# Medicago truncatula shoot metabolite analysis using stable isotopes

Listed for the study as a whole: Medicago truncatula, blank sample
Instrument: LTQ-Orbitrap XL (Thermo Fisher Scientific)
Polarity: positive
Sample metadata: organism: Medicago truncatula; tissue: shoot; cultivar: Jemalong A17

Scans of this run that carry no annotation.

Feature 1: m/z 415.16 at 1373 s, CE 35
<371.28, 100>,<329.30, 7>,<353.38, 2>,<227.07, 2>

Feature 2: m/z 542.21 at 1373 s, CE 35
<511.20, 100>,<525.31, 17>,<336.17, 16>,<335.16, 11>,<304.24, 7>,<493.36, 7>,<507.34, 6>,<303.19, 5>,<208.25, 2>,<365.30, 2>,<363.39, 2>,<524.71, 2>,<526.29, 1>,<209.23, 1>,<497.38, 1>

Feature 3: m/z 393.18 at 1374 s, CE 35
<375.02, 100>,<145.00, 80>,<127.14, 23>,<357.16, 19>,<249.06, 6>,<231.12, 5>,<149.04, 5>,<339.30, 4>,<213.10, 4>,<331.23, 4>,<187.12, 2>,<278.98, 2>,<253.14, 2>,<356.53, 2>,<150.13, 1>,<167.07, 1>

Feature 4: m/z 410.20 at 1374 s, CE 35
<392.99, 100>,<375.17, 6>,<145.08, 3>,<357.10, 2>

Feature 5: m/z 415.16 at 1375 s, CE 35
<371.29, 100>,<329.27, 8>,<353.41, 2>,<227.22, 2>

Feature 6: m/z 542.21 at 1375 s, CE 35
<510.20, 100>,<335.15, 24>,<524.20, 18>,<303.18, 13>,<492.31, 7>,<506.29, 4>,<208.18, 3>,<493.27, 1>,<478.38, 1>,<525.13, 1>

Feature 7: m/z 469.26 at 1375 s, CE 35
<451.28, 100>,<413.03, 94>,<441.27, 62>,<425.20, 55>,<251.17, 49>,<365.01, 23>,<447.42, 21>,<450.34, 19>,<460.55, 17>,<287.20, 17>,<437.32, 16>,<394.06, 16>,<432.95, 15>,<444.10, 14>,<160.89, 13>,<379.05, 13>,<453.27, 13>,<307.20, 12>

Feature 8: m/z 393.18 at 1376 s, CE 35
<375.04, 100>,<145.05, 83>,<127.11, 26>,<357.19, 22>,<149.04, 7>,<249.15, 7>,<231.13, 6>,<213.10, 3>,<339.20, 3>,<331.26, 3>,<187.06, 3>,<279.04, 3>,<253.03, 2>,<356.49, 2>,<150.06, 2>,<166.90, 1>,<375.96, 1>

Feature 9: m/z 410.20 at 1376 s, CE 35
<393.00, 100>,<375.07, 6>,<145.04, 3>,<357.11, 2>

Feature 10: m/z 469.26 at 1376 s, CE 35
<413.02, 100>,<451.32, 62>,<251.17, 36>,<308.92, 29>,<425.30, 28>,<441.29, 20>,<423.32, 19>,<439.33, 18>,<323.22, 16>,<325.20, 16>,<460.18, 15>,<328.08, 15>,<447.29, 14>,<437.23, 13>,<307.23, 12>,<453.62, 10>,<293.25, 10>,<370.94, 10>

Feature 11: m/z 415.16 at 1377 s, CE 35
<371.30, 100>,<329.32, 7>,<353.34, 2>,<227.18, 2>

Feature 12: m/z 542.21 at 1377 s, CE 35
<510.17, 100>,<335.19, 23>,<524.23, 17>,<303.23, 13>,<492.26, 5>,<506.25, 5>,<208.10, 3>,<525.07, 1>,<478.18, 1>,<514.29, 1>

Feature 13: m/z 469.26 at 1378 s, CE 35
<412.83, 100>,<251.12, 33>,<161.02, 8>,<309.16, 4>,<364.87, 4>,<322.91, 4>,<306.89, 2>,<450.32, 2>,<250.49, 2>,<451.29, 2>,<393.10, 2>,<267.03, 2>,<201.30, 1>

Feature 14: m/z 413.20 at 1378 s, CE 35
<251.10, 100>,<309.12, 17>,<308.39, 16>,<395.26, 12>,<369.34, 10>,<301.21, 7>,<266.98, 6>,<215.11, 4>,<273.07, 4>,<233.06, 4>,<164.96, 3>,<247.14, 2>,<189.08, 2>,<377.37, 2>,<197.13, 2>,<205.27, 2>,<207.20, 2>,<343.11, 2>

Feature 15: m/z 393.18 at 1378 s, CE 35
<375.06, 100>,<145.08, 56>,<357.09, 18>,<127.07, 15>,<376.52, 4>,<249.06, 4>,<231.21, 4>,<149.07, 3>,<339.20, 3>,<213.18, 3>,<331.18, 2>,<313.23, 2>,<281.21, 2>,<187.00, 2>,<150.08, 2>,<377.23, 2>,<361.19, 1>,<230.53, 1>

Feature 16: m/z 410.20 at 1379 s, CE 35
<392.92, 100>,<375.08, 5>,<357.08, 3>,<145.11, 2>,<391.49, 1>,<374.43, 1>

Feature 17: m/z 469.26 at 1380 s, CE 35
<412.98, 100>,<251.10, 43>,<412.35, 24>,<161.12, 8>,<309.05, 5>,<365.01, 5>,<322.96, 5>,<451.19, 4>,<307.02, 4>,<450.20, 3>,<201.24, 3>,<219.13, 2>,<266.96, 2>,<423.16, 2>,<452.09, 2>,<459.43, 2>,<272.95, 1>,<449.18, 1>

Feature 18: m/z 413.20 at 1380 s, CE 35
<251.11, 100>,<395.27, 18>,<309.17, 16>,<369.36, 12>,<301.25, 12>,<308.33, 10>,<233.17, 5>,<267.09, 5>,<377.23, 3>,<343.11, 3>,<404.30, 3>,<368.74, 3>,<254.88, 3>,<215.10, 2>,<164.97, 2>,<273.14, 2>,<189.09, 2>,<129.13, 2>

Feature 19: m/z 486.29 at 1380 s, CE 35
<468.69, 100>,<477.15, 26>,<412.76, 25>,<467.49, 19>,<469.94, 14>,<405.13, 10>,<478.03, 9>,<442.49, 9>,<425.42, 7>,<461.19, 7>,<464.30, 7>,<400.19, 6>,<421.47, 6>,<251.28, 5>,<439.37, 5>,<450.26, 5>,<423.68, 5>,<454.30, 4>

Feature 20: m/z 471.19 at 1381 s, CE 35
<223.17, 100>,<205.16, 44>,<427.34, 16>,<385.26, 8>,<453.25, 4>,<163.13, 3>,<165.23, 2>,<145.12, 2>,<137.16, 1>,<179.24, 1>,<147.11, 1>,<187.19, 1>

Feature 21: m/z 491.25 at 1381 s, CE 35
<345.27, 100>,<331.19, 3>,<473.04, 3>,<346.32, 2>,<481.73, 1>,<446.36, 1>,<435.32, 1>,<473.99, 1>,<445.20, 1>,<447.45, 1>

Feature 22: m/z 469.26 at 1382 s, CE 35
<412.82, 100>,<251.15, 32>,<451.13, 16>,<450.16, 11>,<432.11, 9>,<160.93, 9>,<201.17, 8>,<433.13, 7>,<449.22, 6>,<322.94, 6>,<423.30, 6>,<202.20, 5>,<364.92, 5>,<219.11, 4>,<309.09, 4>,<452.32, 4>,<425.28, 3>,<431.06, 3>

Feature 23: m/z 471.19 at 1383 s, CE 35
<223.15, 100>,<205.17, 39>,<427.31, 13>,<385.25, 7>,<453.27, 5>,<163.16, 4>,<179.21, 4>,<165.17, 2>,<452.55, 2>,<461.91, 1>,<137.13, 1>,<161.29, 1>,<147.16, 1>,<145.13, 1>

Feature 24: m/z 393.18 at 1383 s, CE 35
<374.95, 100>,<145.00, 66>,<356.98, 33>,<127.04, 18>,<376.55, 14>,<149.11, 8>,<377.17, 7>,<339.12, 7>,<231.26, 5>,<361.26, 5>,<150.10, 5>,<383.93, 5>,<360.43, 3>,<369.08, 3>,<281.30, 3>,<187.14, 3>,<212.93, 2>,<249.04, 2>

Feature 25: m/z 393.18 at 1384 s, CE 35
<145.00, 100>,<374.97, 74>,<357.08, 43>,<127.01, 29>,<149.07, 20>,<339.16, 9>,<231.09, 8>,<278.99, 8>,<376.82, 8>,<150.07, 5>,<167.02, 5>,<280.03, 4>,<260.63, 3>,<187.13, 3>,<249.10, 3>,<376.09, 3>,<261.39, 2>,<373.50, 2>

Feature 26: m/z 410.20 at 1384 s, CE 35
<393.05, 100>,<392.44, 19>,<375.18, 4>,<144.93, 2>,<356.95, 2>,<401.09, 2>,<378.14, 1>

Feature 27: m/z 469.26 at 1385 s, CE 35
<451.31, 100>,<425.27, 58>,<433.00, 36>,<413.03, 31>,<452.26, 30>,<459.78, 28>,<450.62, 26>,<201.19, 22>,<415.28, 22>,<393.96, 21>,<251.16, 21>,<453.29, 20>,<437.19, 19>,<293.30, 16>,<423.22, 16>,<381.70, 15>,<307.17, 14>,<409.46, 13>

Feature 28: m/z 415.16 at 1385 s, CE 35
<371.31, 100>,<329.26, 6>,<227.10, 2>,<353.34, 2>,<397.27, 2>

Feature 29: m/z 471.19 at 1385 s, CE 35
<223.18, 100>,<205.21, 19>,<179.18, 9>,<427.26, 8>,<163.11, 4>,<385.32, 3>,<165.16, 3>,<453.06, 3>,<161.23, 2>,<207.27, 1>,<461.88, 1>

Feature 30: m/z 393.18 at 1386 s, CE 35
<145.10, 100>,<375.09, 62>,<357.06, 46>,<127.02, 30>,<339.17, 9>,<149.04, 7>,<374.44, 6>,<231.17, 6>,<249.03, 4>,<187.02, 3>,<150.09, 2>,<376.52, 2>,<278.95, 2>,<166.99, 2>,<280.12, 2>,<253.15, 1>,<234.97, 1>

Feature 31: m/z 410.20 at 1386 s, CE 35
<392.90, 100>,<375.22, 2>,<145.09, 2>,<357.16, 1>

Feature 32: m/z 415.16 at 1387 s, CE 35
<371.23, 100>,<329.24, 6>,<227.09, 2>,<353.33, 2>

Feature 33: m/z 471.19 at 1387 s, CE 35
<223.19, 100>,<205.12, 17>,<179.15, 7>,<427.32, 5>,<163.16, 4>,<165.17, 3>,<385.25, 3>,<453.32, 2>,<161.13, 2>

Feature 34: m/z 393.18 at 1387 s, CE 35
<376.17, 100>,<375.34, 68>,<358.08, 29>,<145.01, 28>,<339.99, 18>,<281.31, 15>,<146.11, 15>,<377.56, 13>,<311.22, 11>,<348.28, 10>,<384.84, 9>,<385.44, 9>,<306.30, 9>,<384.16, 8>,<378.61, 8>,<366.56, 8>,<289.28, 7>,<343.38, 7>

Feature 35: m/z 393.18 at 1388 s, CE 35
<145.05, 100>,<375.03, 67>,<357.09, 44>,<127.00, 30>,<339.11, 11>,<231.11, 6>,<149.03, 5>,<249.01, 4>,<187.19, 3>,<235.16, 2>,<253.18, 1>,<383.89, 1>,<167.19, 1>,<150.10, 1>

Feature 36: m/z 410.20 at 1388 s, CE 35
<392.92, 100>,<374.88, 3>,<145.06, 2>,<357.08, 2>

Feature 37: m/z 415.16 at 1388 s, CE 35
<371.27, 100>,<329.31, 5>,<227.18, 3>,<353.33, 2>

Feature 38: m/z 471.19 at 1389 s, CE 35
<223.15, 100>,<205.17, 18>,<179.09, 8>,<427.25, 5>,<163.18, 4>,<385.32, 3>,<165.16, 3>,<453.22, 2>,<161.08, 1>

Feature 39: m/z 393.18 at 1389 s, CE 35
<376.13, 100>,<375.16, 77>,<144.93, 38>,<377.95, 37>,<358.24, 25>,<281.30, 23>,<384.72, 23>,<357.09, 18>,<146.10, 18>,<127.10, 18>,<311.20, 17>,<377.12, 11>,<331.38, 11>,<348.17, 11>,<361.21, 10>,<362.37, 10>,<347.34, 10>,<340.25, 9>

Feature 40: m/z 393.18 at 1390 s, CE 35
<145.02, 100>,<374.94, 66>,<357.05, 43>,<127.09, 30>,<339.24, 9>,<231.05, 7>,<149.01, 6>,<187.12, 4>,<249.13, 3>,<356.40, 3>,<279.00, 2>,<235.03, 1>,<150.16, 1>,<338.49, 1>

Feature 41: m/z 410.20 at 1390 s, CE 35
<392.92, 100>,<375.10, 2>,<145.06, 2>,<357.09, 1>

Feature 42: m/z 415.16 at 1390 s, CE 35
<371.24, 100>,<329.33, 6>,<227.19, 2>,<353.22, 2>

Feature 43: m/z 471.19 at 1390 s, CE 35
<223.22, 100>,<205.17, 21>,<179.11, 7>,<163.18, 4>,<427.28, 4>,<385.35, 4>,<165.14, 2>,<161.22, 1>,<452.82, 1>

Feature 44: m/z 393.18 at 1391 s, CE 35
<375.80, 100>,<348.16, 49>,<358.10, 44>,<376.44, 42>,<281.36, 41>,<145.07, 40>,<377.97, 36>,<369.84, 26>,<377.16, 23>,<270.30, 20>,<146.08, 20>,<317.11, 17>,<352.13, 16>,<385.29, 15>,<350.29, 14>,<312.91, 13>,<332.44, 12>,<282.58, 11>

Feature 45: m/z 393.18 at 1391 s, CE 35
<144.98, 100>,<375.09, 61>,<357.07, 41>,<127.09, 32>,<339.17, 11>,<149.07, 9>,<231.02, 8>,<374.48, 8>,<187.15, 4>,<249.07, 3>,<166.99, 3>,<279.02, 3>,<269.19, 2>,<150.15, 2>,<213.15, 2>,<280.01, 1>,<260.47, 1>,<235.22, 1>

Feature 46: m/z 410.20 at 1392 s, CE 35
<392.99, 100>,<392.34, 11>,<374.93, 3>,<145.01, 2>,<357.19, 2>,<378.25, 1>

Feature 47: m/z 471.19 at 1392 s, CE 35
<223.10, 100>,<205.14, 22>,<179.08, 8>,<385.29, 5>,<163.20, 4>,<427.26, 4>,<453.15, 3>,<165.21, 2>,<161.14, 2>

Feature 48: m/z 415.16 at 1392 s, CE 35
<371.26, 100>,<329.25, 6>,<227.16, 2>,<353.24, 2>

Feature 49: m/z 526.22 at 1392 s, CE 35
<494.22, 100>,<508.22, 21>,<498.31, 17>,<345.17, 16>,<466.22, 11>,<353.33, 2>,<206.21, 2>,<313.11, 2>,<385.27, 2>,<476.41, 2>,<481.45, 2>,<335.24, 1>

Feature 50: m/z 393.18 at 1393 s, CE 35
<144.94, 100>,<375.04, 63>,<357.18, 44>,<127.07, 28>,<149.06, 25>,<374.31, 9>,<339.20, 8>,<278.99, 8>,<231.10, 8>,<269.13, 7>,<150.06, 7>,<280.02, 5>,<167.07, 4>,<356.41, 4>,<187.06, 3>,<260.81, 3>,<249.12, 3>,<376.12, 3>

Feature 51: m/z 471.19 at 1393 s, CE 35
<223.14, 100>,<205.16, 23>,<179.24, 8>,<163.07, 4>,<385.21, 4>,<427.33, 4>,<453.26, 3>,<161.16, 1>

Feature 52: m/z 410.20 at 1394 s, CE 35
<392.92, 100>,<374.85, 6>,<378.23, 5>,<401.10, 3>,<365.29, 3>,<145.16, 3>,<357.03, 2>,<391.47, 2>,<393.98, 2>,<366.48, 1>,<203.21, 1>

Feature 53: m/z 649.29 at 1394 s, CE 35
<617.26, 100>,<631.24, 66>,<345.16, 11>,<573.35, 9>,<496.36, 8>,<313.26, 8>,<599.18, 5>,<305.24, 4>,<514.24, 3>,<512.27, 2>,<526.06, 2>,<287.22, 2>,<605.49, 1>,<363.22, 1>,<482.38, 1>

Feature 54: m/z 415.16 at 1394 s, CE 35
<371.25, 100>,<329.35, 6>,<397.24, 5>,<227.15, 2>,<353.41, 2>,<167.26, 1>,<396.43, 1>,<383.28, 1>

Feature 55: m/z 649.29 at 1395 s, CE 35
<617.35, 100>,<631.19, 80>,<618.33, 26>,<632.23, 20>,<345.13, 16>,<616.70, 12>,<313.13, 10>,<496.22, 8>,<573.23, 8>,<599.17, 6>,<305.27, 5>,<615.37, 4>,<514.25, 4>,<525.99, 3>,<603.38, 3>,<363.14, 3>,<512.23, 3>,<497.39, 3>

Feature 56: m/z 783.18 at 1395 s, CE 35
<255.16, 100>,<431.15, 29>,<353.15, 20>,<260.21, 8>,<335.03, 3>,<299.14, 2>,<607.17, 2>,<271.11, 2>,<750.26, 1>,<317.04, 1>,<765.29, 1>,<273.09, 1>

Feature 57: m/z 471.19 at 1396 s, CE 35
<223.13, 100>,<205.21, 23>,<179.11, 7>,<427.37, 5>,<163.19, 4>,<453.24, 4>,<385.33, 3>,<165.18, 2>,<161.13, 1>,<137.18, 1>,<145.23, 1>

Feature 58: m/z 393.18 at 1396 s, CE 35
<375.12, 100>,<145.00, 67>,<357.09, 34>,<148.98, 31>,<374.48, 28>,<384.26, 21>,<150.05, 19>,<383.52, 19>,<127.09, 17>,<280.09, 12>,<231.07, 10>,<378.34, 8>,<376.14, 7>,<281.28, 7>,<278.89, 6>,<316.18, 6>,<339.13, 6>,<377.17, 6>

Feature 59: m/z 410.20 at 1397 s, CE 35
<393.06, 100>,<392.38, 23>,<401.10, 16>,<374.92, 14>,<391.56, 11>,<365.07, 10>,<378.33, 9>,<237.86, 4>,<357.07, 4>,<366.26, 4>,<239.11, 4>,<351.42, 3>,<203.23, 3>,<389.15, 3>,<145.01, 3>,<364.13, 3>,<401.85, 3>,<388.12, 3>

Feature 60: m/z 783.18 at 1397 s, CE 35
<255.16, 100>,<431.17, 23>,<353.07, 21>,<256.18, 12>,<260.19, 7>,<432.28, 3>,<354.16, 2>,<335.13, 2>,<749.32, 2>,<299.20, 2>,<271.22, 1>,<261.15, 1>,<273.22, 1>,<607.20, 1>,<317.14, 1>,<291.21, 1>
